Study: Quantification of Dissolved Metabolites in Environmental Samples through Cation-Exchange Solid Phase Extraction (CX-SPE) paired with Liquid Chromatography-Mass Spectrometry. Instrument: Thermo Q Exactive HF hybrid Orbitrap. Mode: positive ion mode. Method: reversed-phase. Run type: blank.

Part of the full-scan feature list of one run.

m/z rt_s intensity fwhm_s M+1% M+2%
91.030 592 1.0e5 76 - -
267.172 593 7.0e4 3 - -
281.117 593 1.7e5 4 20 -
304.691 593 5.8e4 7 - -
263.107 594 2.3e5 4 18 -
502.242 594 1.9e5 5 - -
111.021 595 4.0e5 5 - -
200.201 595 1.4e5 4 - -
470.233 595 7.8e4 4 44 -
442.202 595 2.1e5 5 36 -
281.129 595 8.0e4 3 - -
461.215 595 7.6e4 6 - -
313.180 595 1.3e5 3 19 -
352.155 595 7.3e4 8 - -
273.091 596 7.4e4 3 - -
468.166 596 7.8e4 3 - -
371.093 597 4.4e5 9 27 -
102.092 597 2.3e5 11 - -
94.547 597 6.9e4 5 - -
374.254 597 6.0e4 5 - -
430.202 597 2.7e5 3 24 -
267.091 597 6.7e4 4 35 -
95.050 598 3.0e5 2 - -
114.017 598 2.8e5 335 - -
315.253 598 1.4e5 6 - -
218.130 599 7.7e4 3 - -
274.036 599 2.6e5 5 16 11
111.021 600 3.5e5 3 - -
167.994 600 1.5e5 8 - -
188.563 600 3.8e5 17 - -
94.547 600 9.6e4 5 - -
302.306 600 2.1e5 8 - -
334.238 601 6.3e4 3 - -
218.101 601 1.3e5 3 19 -
440.175 601 8.4e4 3 - -
303.232 602 6.7e4 3 - -
152.036 602 8.1e4 303 - -
458.197 603 1.7e5 6 43 -
380.149 603 1.4e5 4 23 -
95.050 604 2.7e5 5 - -
408.181 604 7.9e4 4 - -
111.021 604 3.6e5 5 - -
102.092 605 1.9e5 2 - -
239.623 606 8.6e4 8 - -
167.549 606 1.2e5 66 - -
111.021 607 3.0e5 3 - -
285.112 607 2.3e5 4 20 -
256.133 607 1.3e5 3 - -
124.041 607 1.2e5 26 - -
319.227 607 1.5e5 4 21 -
488.226 608 3.2e5 4 25 7
102.092 608 1.9e5 3 - -
336.253 608 8.7e4 3 - -
255.232 608 1.0e5 4 - -
371.093 609 3.3e5 4 24 13
447.199 609 7.1e4 5 - -
94.546 609 1.2e5 7 - -
325.238 609 7.6e4 4 - -
111.021 610 3.7e5 6 - -
95.050 610 2.7e5 9 - -
91.030 610 1.1e5 24 - -
279.232 610 8.2e4 7 - -
347.215 610 2.2e5 3 27 -
311.164 611 7.4e4 3 - -
102.092 611 1.9e5 5 - -
258.279 611 2.1e5 3 15 -
276.102 612 6.0e4 3 - -
188.564 613 3.4e5 9 - -
536.244 613 7.0e4 3 - -
319.227 614 3.2e5 3 21 -
182.033 614 6.9e4 200 - -
293.211 614 6.1e4 10 - -
221.117 614 1.2e5 3 - -
259.169 614 7.7e4 3 - -
147.044 614 6.9e4 3 - -
219.607 614 6.3e4 3 - -
279.138 615 6.6e4 5 - -
209.077 615 1.3e5 6 - -
442.202 616 1.6e5 3 40 -
181.014 616 6.1e4 47 - -
399.251 617 3.6e5 3 21 -
188.563 617 3.3e5 6 - -
169.009 617 8.5e4 341 - -
620.292 617 7.6e4 3 - -
313.228 617 6.9e4 5 - -
124.041 618 1.1e5 20 - -
148.025 618 1.4e5 4 - -
318.301 618 1.3e5 4 22 -
358.980 618 1.1e5 8 - -
322.295 619 2.2e5 3 20 -
309.206 619 9.3e4 4 - -
305.269 619 1.6e5 3 19 -
327.251 619 6.1e4 4 - -
111.021 619 3.6e5 7 - -
261.243 619 8.5e4 3 - -
319.040 619 5.9e4 5 - -
343.154 620 1.1e5 3 - -
102.092 620 1.8e5 1 - -
163.075 620 1.8e5 3 - -
388.212 620 8.7e4 3 - -
365.136 621 1.2e5 3 20 -
380.150 621 9.2e4 6 - -
279.138 621 7.9e4 3 - -
95.050 622 2.5e5 12 - -
312.254 622 9.9e4 3 - -
293.175 622 1.7e5 3 17 -
356.280 622 1.4e5 3 21 -
275.201 622 6.9e4 14 - -
442.202 623 1.6e5 3 30 -
111.021 624 4.0e5 4 - -
470.197 624 1.0e5 5 33 -
536.244 624 6.6e4 5 41 -
271.227 624 3.3e5 5 17 -
102.092 624 1.8e5 5 - -
430.244 624 9.4e4 6 - -
103.532 625 6.7e4 36 - -
111.021 626 4.0e5 1 - -
219.174 626 2.0e5 4 17 -
300.290 626 6.6e4 3 - -
294.207 627 5.8e4 3 - -
249.185 627 2.7e5 3 20 -
380.078 627 1.0e5 3 31 -
209.077 628 1.3e5 61 - -
141.014 628 9.6e4 323 - -
293.211 628 1.4e5 5 - -
188.563 629 3.6e5 8 - -
321.185 629 6.4e4 3 - -
502.242 629 2.2e5 4 23 -
461.215 630 7.0e4 4 - -
222.516 630 6.7e4 12 - -
188.563 631 3.4e5 5 - -
327.253 631 2.3e5 5 - -
402.250 631 7.2e4 13 - -
111.021 632 3.4e5 2 - -
102.092 632 2.0e5 14 - -
347.212 632 1.5e5 3 23 -
437.175 632 7.3e4 5 - -
438.083 632 5.9e4 4 - -
111.021 632 3.9e5 8 - -
556.443 632 1.5e5 4 - -
600.469 632 5.9e4 4 - -
512.416 633 3.6e5 3 33 -
162.547 633 7.0e4 140 - -
233.135 633 6.9e4 4 - -
327.078 633 3.9e5 3 20 -
95.050 633 2.6e5 7 - -
372.136 633 1.2e5 3 - -
299.258 633 6.6e4 5 - -
429.319 634 9.4e4 4 - -
281.248 634 8.1e4 5 - -
460.291 634 5.8e4 4 - -
437.215 634 1.6e5 3 27 -
408.054 634 9.4e4 9 - -
407.337 634 6.1e4 4 - -
311.164 635 1.2e5 3 - -
380.337 635 3.9e5 4 21 -
336.311 635 1.6e5 4 20 -
188.563 635 3.3e5 8 - -
363.311 635 9.4e4 3 - -
269.190 636 1.2e5 4 27 -
288.232 636 1.6e5 4 29 -
293.211 636 1.3e5 5 29 -
269.248 636 6.7e4 4 - -
453.257 638 8.9e4 4 - -
233.194 638 3.7e5 3 15 -
124.041 639 1.2e5 8 - -
312.269 640 5.9e4 37 - -
343.154 640 4.3e5 7 22 -
324.217 640 1.3e5 6 - -
105.034 640 1.0e5 7 - -
486.192 640 6.2e4 8 - -
388.212 640 3.9e5 7 25 -
360.181 640 3.2e5 7 24 -
600.469 641 6.0e4 3 - -
502.349 641 8.7e4 5 80 -
232.081 641 7.2e4 7 - -
480.335 641 1.1e5 6 50 -
277.180 642 1.3e5 4 - -
556.443 642 8.5e4 4 - -
458.824 642 6.8e4 4 - -
219.607 642 9.5e4 3 - -
95.050 642 2.2e5 6 - -
512.416 642 9.9e4 4 42 -
436.309 642 6.3e4 5 59 -
301.141 643 1.5e5 6 19 -
468.390 643 1.2e5 4 28 -
458.322 643 9.8e4 5 - -
279.159 643 4.5e5 6 17 -
205.086 643 7.0e4 3 - -
271.206 644 2.2e5 3 20 -
285.112 644 7.1e4 4 - -
286.942 644 2.0e5 383 - -
424.364 644 1.9e5 3 29 -
228.232 644 9.5e4 7 - -
95.050 645 2.4e5 6 - -
380.337 645 1.9e5 3 26 -
124.042 645 9.6e4 3 - -
111.021 645 4.2e5 15 - -
319.284 645 1.2e5 3 21 -
363.311 645 8.2e4 3 - -
